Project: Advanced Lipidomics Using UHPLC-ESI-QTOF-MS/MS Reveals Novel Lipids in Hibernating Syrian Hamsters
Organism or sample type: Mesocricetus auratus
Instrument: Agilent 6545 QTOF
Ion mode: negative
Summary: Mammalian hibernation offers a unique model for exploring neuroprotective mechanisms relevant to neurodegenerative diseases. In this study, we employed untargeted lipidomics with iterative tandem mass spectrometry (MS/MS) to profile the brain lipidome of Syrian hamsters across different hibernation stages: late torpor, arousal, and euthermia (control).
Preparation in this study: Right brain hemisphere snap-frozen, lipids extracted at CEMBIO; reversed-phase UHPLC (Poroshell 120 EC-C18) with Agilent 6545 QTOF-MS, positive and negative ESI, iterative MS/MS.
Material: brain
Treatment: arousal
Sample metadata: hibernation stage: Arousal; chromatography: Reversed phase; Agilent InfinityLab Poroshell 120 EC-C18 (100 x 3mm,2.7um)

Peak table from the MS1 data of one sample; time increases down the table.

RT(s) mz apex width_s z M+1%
239 753.523 3.8e3 2 1 41
239 703.573 3.7e3 4 1 47
239 1204.265 2.9e3 4 1 41
239 689.557 2.7e3 4 1 60
239 379.252 2.7e3 3 1 23
239 391.261 2.6e3 5 1 29
239 693.277 2.5e3 5 1 27
239 487.262 2.1e3 4 1 26
239 835.525 2.1e3 3 1 53
239 393.267 1.4e3 5 - -
239 490.329 1.3e3 3 1 50
239 917.527 1.2e3 3 1 49
239 555.262 1.2e3 11 1 47
239 341.222 1.2e3 3 1 29
239 479.372 1.0e3 5 - -
239 651.268 1.0e3 5 1 32
239 423.225 9.9e2 3 - -
239 622.516 8.9e2 4 - -
239 959.517 8.4e2 3 - -
239 793.516 8.3e2 3 - -
239 637.271 8.1e2 5 - -
239 509.432 2.2e3 4 1 39
239 421.298 1.9e3 5 1 32
239 349.273 1.7e3 5 1 33
239 735.266 1.4e3 6 - -
239 405.260 1.4e3 5 1 36
239 395.267 1.2e3 3 - -
239 541.368 9.0e2 4 1 36
239 1041.521 7.4e2 3 1 48
240 473.266 1.1e3 4 - -
240 817.269 1.1e3 6 1 35
240 571.261 1.1e3 5 - -
240 501.277 9.8e2 5 - -
240 610.577 1.6e3 2 1 58
240 493.338 8.6e2 4 - -
240 495.334 7.5e2 5 - -
241 383.187 8.0e2 4 - -
242 806.987 9.0e2 185 - -
243 373.295 4.2e3 3 1 26
243 407.281 2.0e3 19 - -
243 441.298 8.8e2 4 - -
243 517.297 9.9e2 11 - -
244 1006.009 1.1e3 17 - -
245 555.288 1.7e3 4 1 37
245 369.300 1.7e3 40 - -
245 419.353 9.5e2 3 - -
245 405.269 7.5e2 7 - -
246 473.285 3.1e3 4 1 28
246 799.107 3.1e3 3 1 44
246 637.291 1.4e3 4 1 36
246 797.111 8.3e2 3 - -
246 417.277 8.1e2 4 - -
246 719.293 7.3e2 4 - -
246 466.309 4.4e3 99 - -
246 491.358 1.7e3 4 1 29
246 717.569 1.1e3 4 1 51
246 839.122 9.3e2 3 1 54
247 149.978 2.0e3 45 - -
247 412.343 2.5e3 3 1 29
247 151.995 1.9e3 44 - -
249 188.961 7.7e2 6 - -
249 185.945 9.9e2 23 - -
249 623.562 8.1e2 3 - -
249 385.293 7.3e2 4 - -
250 265.253 2.2e3 4 1 24
250 375.266 1.7e3 3 1 23
250 715.973 1.7e3 145 - -
250 433.293 7.6e2 2 - -
250 595.530 8.5e2 3 - -
251 239.066 1.1e3 27 - -
251 667.587 1.8e3 3 1 46
252 423.309 2.2e3 4 1 42
252 419.261 1.4e3 4 1 29
252 437.274 1.0e3 4 - -
252 477.288 1.0e3 4 - -
252 227.942 7.9e2 44 - -
252 403.303 3.0e3 4 1 38
252 116.972 1.5e3 20 - -
252 469.006 1.2e3 3 - -
252 402.308 9.8e2 3 - -
253 521.274 1.5e3 18 1 34
253 457.353 1.4e3 4 1 33
254 655.421 7.5e2 2 - -
254 465.357 1.0e3 4 - -
255 942.005 9.3e2 131 - -
255 213.185 7.3e2 15 - -
256 156.943 1.1e3 21 - -
256 154.947 7.8e2 6 - -
256 297.279 3.7e3 7 - -
256 355.320 1.5e3 7 - -
257 443.337 3.9e3 3 1 32
257 381.336 1.3e3 7 1 40
257 385.310 1.2e3 4 - -
258 485.068 3.5e3 4 1 34
258 641.090 7.4e2 4 1 66
258 487.064 5.4e3 3 1 25
258 469.026 3.0e3 112 - -
258 329.046 1.2e3 3 - -
258 297.047 1.1e3 3 - -
258 452.304 8.3e2 6 - -
259 165.040 4.2e3 3 1 14
259 313.078 4.0e3 3 1 29
259 469.305 2.8e3 10 - -
259 477.288 2.6e3 5 - -
259 149.009 1.6e3 3 - -
259 551.012 1.4e3 44 - -
259 485.306 9.7e2 4 - -
259 461.271 8.4e2 4 - -
259 574.971 8.2e2 6 - -
259 306.995 7.8e2 13 - -
259 424.310 4.4e3 3 - -
259 387.025 3.7e3 198 - -
259 319.230 3.6e3 4 1 22
259 511.016 3.5e3 31 1 14
259 347.010 3.3e3 191 - -
259 297.152 3.1e3 5 1 20
259 265.147 3.0e3 5 1 19
259 293.176 3.0e3 7 1 24
259 402.306 2.9e3 5 - -
259 422.313 2.0e3 4 - -
259 759.560 2.0e3 3 1 56
259 182.970 1.9e3 7 - -
259 743.601 1.8e3 3 1 52
259 123.968 1.6e3 5 - -
259 427.017 1.6e3 12 - -
259 675.021 1.5e3 47 - -
259 763.608 1.4e3 4 1 50
259 841.000 1.1e3 4 - -
259 799.009 9.7e2 5 - -
259 683.582 9.1e2 3 1 55
259 717.009 8.9e2 9 - -
259 553.005 8.4e2 11 - -
259 698.966 8.3e2 4 - -
259 446.962 8.3e2 17 - -
259 357.300 7.4e2 5 - -
260 305.022 2.9e3 123 1 14
260 593.019 2.6e3 53 1 22
260 722.598 2.4e3 3 - -
260 715.608 1.7e3 4 1 48
260 429.013 1.7e3 47 - -
260 431.337 1.6e3 4 1 42
260 487.266 1.4e3 6 - -
260 457.226 1.2e3 4 - -
260 611.276 9.9e2 5 - -
260 508.353 9.7e2 7 - -
260 441.032 8.8e2 48 - -
260 492.970 8.4e2 7 - -
260 633.014 8.3e2 26 - -
260 528.964 7.6e2 48 - -
260 485.272 7.5e2 4 - -
260 451.301 3.1e3 6 - -
260 579.393 2.3e3 8 1 50
260 282.955 1.1e3 22 - -
260 471.001 1.0e3 7 - -
260 478.291 9.4e2 6 - -
260 309.172 9.1e2 7 - -
261 101.933 2.6e3 12 - -
261 450.305 1.5e3 6 - -
261 534.355 1.4e3 3 - -
261 403.264 1.3e3 38 1 31
261 535.350 7.3e2 3 - -
262 407.281 3.8e3 14 1 38
262 461.333 1.2e3 10 - -
262 395.312 2.1e3 3 1 30
263 655.587 8.7e2 2 - -
263 383.315 1.7e3 56 - -
263 691.552 7.5e2 11 - -
264 460.329 3.6e3 41 - -
264 401.338 8.2e2 3 - -
265 147.004 2.1e3 172 - -
266 1049.012 7.4e2 2 - -
267 170.832 1.3e3 39 - -
269 168.835 1.1e3 27 - -
269 116.928 2.7e3 193 - -
271 172.829 1.4e3 37 - -
272 317.284 8.0e2 4 - -
272 1062.519 8.1e2 4 2 75
273 361.310 4.6e3 3 1 26
273 431.337 2.4e3 4 1 32
274 397.331 3.2e3 36 - -
274 1062.018 9.8e2 5 - -
275 606.378 9.2e2 4 1 55
276 543.383 3.0e3 3 1 35
276 369.336 8.0e2 10 - -
276 228.938 2.2e3 40 - -
277 398.334 9.9e2 21 - -
277 200.892 9.4e2 20 - -
277 439.320 1.1e3 23 - -
277 137.025 7.7e2 3 - -
278 352.998 1.3e3 41 - -
279 146.966 2.9e3 37 - -
279 569.398 1.4e3 3 1 37
279 176.949 9.8e2 106 - -
279 349.310 8.4e2 5 - -
280 169.983 1.2e3 31 - -
281 266.981 7.3e2 17 - -
283 915.598 2.3e3 3 1 67
283 411.347 2.2e3 53 - -
283 387.326 1.3e3 4 - -
283 514.323 8.1e2 98 - -
284 167.010 8.1e2 3 - -
285 188.960 8.7e2 26 - -
286 414.358 1.4e3 4 1 32
287 486.972 7.3e2 45 - -
287 393.299 9.5e2 3 - -
287 1262.076 7.4e2 5 2 93
288 1250.584 8.0e2 6 2 109
288 313.077 1.5e3 3 - -
288 240.060 1.1e3 3 - -
288 793.167 8.0e2 4 1 63
289 239.060 3.5e3 4 - -
289 165.040 1.5e3 3 - -
289 1261.575 8.3e2 3 1 82
289 440.375 1.9e3 4 1 29
289 1229.577 1.3e3 4 - -
291 1230.080 1.2e3 5 2 81
291 427.342 2.9e3 4 1 30
291 419.312 1.2e3 4 - -
291 1208.574 9.8e2 4 2 99
291 1241.572 8.8e2 6 - -
292 435.295 7.3e2 4 - -
294 916.471 1.1e3 9 1 61
294 180.939 9.1e2 21 - -
296 916.972 1.3e3 5 1 36
296 865.501 3.0e3 4 1 58
296 1105.035 8.4e2 4 2 101
297 715.972 1.8e3 171 - -
297 421.303 1.1e3 5 - -
297 183.004 1.4e3 5 - -
298 383.352 2.1e3 14 1 37
298 1177.020 9.3e2 6 2 107
298 1084.032 5.5e3 4 2 102
298 1095.023 3.8e3 4 2 112
298 517.297 1.1e3 40 - -
299 1136.023 2.2e3 3 2 100
299 1147.512 8.4e2 6 1 51
299 471.368 1.4e3 4 1 26
300 519.280 1.7e3 8 1 35
301 1178.015 8.3e2 7 2 92
301 470.277 4.7e3 145 - -
301 1188.009 7.4e2 8 2 112
301 1208.008 7.2e2 5 2 94
301 126.058 7.2e2 22 - -
302 1115.019 5.4e3 4 2 109
302 468.281 5.2e3 18 - -
302 1156.019 2.3e3 5 2 117
302 1167.010 1.7e3 5 2 94
302 1197.015 9.8e2 4 2 99
302 395.313 2.1e3 11 - -
302 469.295 2.1e3 54 - -
302 1126.009 1.8e3 5 2 124
302 1137.513 1.1e3 7 2 69
302 841.502 9.8e2 4 1 49
303 127.054 2.3e3 8 - -
303 522.276 1.2e3 37 - -
303 117.019 9.7e2 16 - -
304 365.333 7.4e2 4 - -
305 405.338 3.2e3 4 1 23
305 669.603 1.4e3 4 1 47
305 431.335 7.7e2 4 - -
305 607.421 2.4e3 5 1 37
305 519.347 2.2e3 38 - -
305 641.571 1.2e3 4 1 51
306 158.938 9.5e2 73 - -
306 188.959 9.3e2 32 - -
309 228.938 2.1e3 19 - -
309 180.975 1.4e3 191 - -
310 172.830 1.1e3 12 - -
311 142.019 1.3e3 6 - -
311 439.320 9.7e2 20 - -
311 520.351 8.0e2 36 - -
312 200.892 8.2e2 15 - -
312 143.991 2.1e3 23 - -
312 929.517 9.9e2 3 1 54
313 239.066 1.2e3 31 - -
313 865.502 7.5e2 4 1 73
315 1075.524 7.9e2 5 - -
315 1064.031 1.0e3 5 2 79
316 855.502 1.3e3 6 - -
316 1516.836 8.1e2 4 1 72
316 878.496 2.7e3 10 - -
316 101.966 2.0e3 26 - -
317 791.486 1.1e3 4 1 54
317 900.478 9.1e2 8 1 57
318 1006.008 1.5e3 104 - -
318 426.366 1.1e3 46 - -
318 568.975 7.2e2 21 - -
318 879.500 1.6e3 9 1 39
321 905.518 2.1e3 4 1 68
321 841.501 1.0e3 4 1 54
321 949.475 1.8e3 4 2 90
322 265.007 9.6e2 75 - -
322 938.484 3.2e3 5 2 100
322 1020.485 8.7e2 4 2 97
324 942.005 1.0e3 169 - -
324 571.414 1.8e3 4 1 37
324 657.429 9.8e2 4 - -
325 395.313 1.9e3 16 - -
325 1542.851 1.6e3 4 - -
325 1062.466 1.5e3 5 2 92
325 634.409 1.2e3 4 1 46
325 405.285 8.7e2 26 - -
325 126.058 8.0e2 15 - -
325 800.935 7.3e2 8 2 101
325 999.481 3.1e3 10 2 98
325 767.486 2.3e3 4 1 37
325 149.978 2.3e3 177 - -
325 1051.473 1.9e3 10 2 107
325 397.368 8.9e2 15 - -
325 607.392 8.4e2 3 - -
325 1081.476 7.3e2 3 2 88
326 1040.482 1.6e3 10 2 127
326 223.026 5.2e3 4 1 18
326 425.362 3.4e3 43 - -
326 239.061 2.9e3 4 - -
326 313.077 1.2e3 5 - -
326 1543.854 1.2e3 5 1 54
326 240.059 9.5e2 3 - -
326 894.204 8.1e2 5 - -
327 158.974 1.4e3 75 - -
327 165.040 8.7e2 5 - -
327 396.316 7.9e2 14 - -
327 895.206 7.9e2 4 1 86
328 597.430 2.0e3 4 1 42
328 854.497 8.8e2 11 - -
328 881.517 1.9e3 6 1 67
328 683.446 8.3e2 5 1 60
329 660.425 1.3e3 5 1 41
329 981.464 9.0e2 6 - -
329 817.501 1.6e3 4 1 53
330 101.060 1.0e3 6 - -
330 521.274 2.8e3 82 - -
330 969.471 2.6e3 9 2 87
330 1010.472 2.5e3 6 2 86
330 471.279 1.7e3 102 - -
330 482.297 1.1e3 21 - -
331 939.464 1.0e3 5 1 58
331 1021.464 9.9e2 6 2 117
331 106.989 7.5e2 23 - -
331 376.285 2.5e3 6 - -
331 1052.476 1.1e3 10 - -
332 743.485 7.6e2 3 1 63
333 820.523 2.8e3 5 1 55
333 377.289 8.1e2 5 - -
334 459.368 1.2e3 4 - -
334 156.942 1.0e3 56 - -
335 188.959 9.2e2 3 - -
336 551.028 7.7e2 7 - -
336 446.960 7.4e2 25 - -
337 439.320 1.3e3 12 - -
337 485.384 1.1e3 5 1 36
338 793.501 2.4e3 5 1 50
338 160.933 8.5e2 9 - -
339 775.914 1.1e3 4 2 81
339 941.003 4.9e3 171 - -
339 819.517 9.0e2 5 - -
339 200.892 8.8e2 7 - -
340 734.913 2.5e3 5 2 72
341 1119.554 7.5e2 6 2 75
342 185.945 8.1e2 21 - -
343 228.938 1.8e3 17 - -
343 167.975 1.5e3 35 - -
343 154.947 8.6e2 54 - -
343 188.960 7.9e2 22 - -
343 1119.051 7.2e2 6 1 78
345 468.406 1.2e3 5 - -
345 1098.047 3.1e3 6 2 106
345 1109.039 2.5e3 5 2 91
345 769.500 8.2e2 6 1 54
346 1150.039 1.1e3 6 2 102
347 445.368 7.6e2 5 - -
347 418.324 7.2e2 6 - -
348 439.378 2.4e3 53 - -
349 963.520 1.4e3 5 1 60
350 1045.523 8.2e2 4 1 65
350 1077.042 5.4e3 5 2 103
350 1088.033 3.8e3 5 2 103
350 1129.034 2.0e3 6 2 110
350 713.129 1.5e3 6 1 56
350 807.501 1.2e3 6 - -
350 411.383 9.5e2 30 - -
350 1170.036 8.2e2 5 2 123
351 485.068 2.1e3 6 1 30
351 1079.048 7.7e2 5 - -
351 717.008 7.5e2 30 - -
353 101.002 7.8e2 17 - -
354 780.528 1.5e3 5 1 47
354 733.549 1.4e3 6 1 40
355 473.386 1.5e3 5 1 41
356 102.974 1.1e3 93 - -
357 907.532 3.3e3 6 1 57
357 138.019 7.7e2 6 - -
358 169.086 8.1e2 20 - -
359 1185.528 1.2e3 5 - -
359 1043.504 8.7e2 5 - -
360 417.333 3.5e3 6 1 26
360 1103.526 2.7e3 5 - -
360 440.382 7.7e2 53 - -
360 115.920 1.6e3 65 - -
361 1021.523 4.4e3 5 1 55
